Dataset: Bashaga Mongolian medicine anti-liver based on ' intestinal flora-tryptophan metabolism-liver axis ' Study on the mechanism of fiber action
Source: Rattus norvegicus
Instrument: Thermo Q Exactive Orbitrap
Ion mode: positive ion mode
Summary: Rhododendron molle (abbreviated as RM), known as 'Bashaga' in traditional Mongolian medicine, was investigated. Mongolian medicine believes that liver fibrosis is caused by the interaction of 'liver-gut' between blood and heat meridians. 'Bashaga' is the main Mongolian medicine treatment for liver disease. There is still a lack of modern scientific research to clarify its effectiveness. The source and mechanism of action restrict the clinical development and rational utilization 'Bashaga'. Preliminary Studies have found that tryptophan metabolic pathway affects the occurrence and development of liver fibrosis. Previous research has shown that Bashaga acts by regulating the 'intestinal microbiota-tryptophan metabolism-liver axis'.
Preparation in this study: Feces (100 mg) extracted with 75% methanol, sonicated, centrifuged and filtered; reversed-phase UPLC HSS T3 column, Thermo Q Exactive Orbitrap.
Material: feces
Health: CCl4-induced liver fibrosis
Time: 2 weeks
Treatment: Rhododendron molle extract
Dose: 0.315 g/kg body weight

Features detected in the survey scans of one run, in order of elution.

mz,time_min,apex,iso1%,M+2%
186.981,9.13,5.3e5,-,-
267.268,9.13,5.1e5,-,-
513.354,9.13,5.1e5,-,-
503.335,9.13,5.1e5,-,-
228.232,9.13,5.0e5,-,-
476.346,9.13,4.9e5,-,-
471.345,9.13,4.9e5,-,-
231.211,9.13,4.8e5,-,-
237.185,9.13,4.3e5,-,-
259.205,9.13,4.2e5,-,-
303.231,9.13,4.0e5,-,-
649.465,9.13,3.8e5,-,-
401.342,9.13,3.8e5,-,-
487.339,9.13,3.5e5,-,-
629.438,9.13,3.4e5,-,-
630.478,9.13,3.3e5,-,-
495.344,9.13,3.3e5,-,-
221.154,9.13,3.2e5,-,-
181.122,9.13,3.2e5,-,-
445.277,9.13,2.6e5,-,-
505.350,9.13,2.5e5,-,-
130.164,9.13,2.2e5,-,-
259.242,9.13,2.2e5,-,-
443.315,9.17,2.1e6,-,-
392.316,9.17,1.8e6,-,-
285.242,9.17,8.3e5,-,-
355.263,9.17,5.6e5,-,-
398.313,9.17,4.3e5,-,-
110.522,9.17,4.0e5,-,-
529.351,9.17,3.6e5,-,-
177.127,9.17,2.9e5,-,-
200.223,9.17,2.4e5,-,-
475.341,9.17,2.3e5,-,-
688.483,9.17,2.3e5,-,-
467.240,9.20,2.2e6,31,-
445.258,9.20,1.4e6,-,-
453.297,9.20,4.4e5,-,-
413.305,9.20,4.2e5,-,-
419.352,9.20,2.8e5,-,-
197.081,9.20,2.3e5,-,-
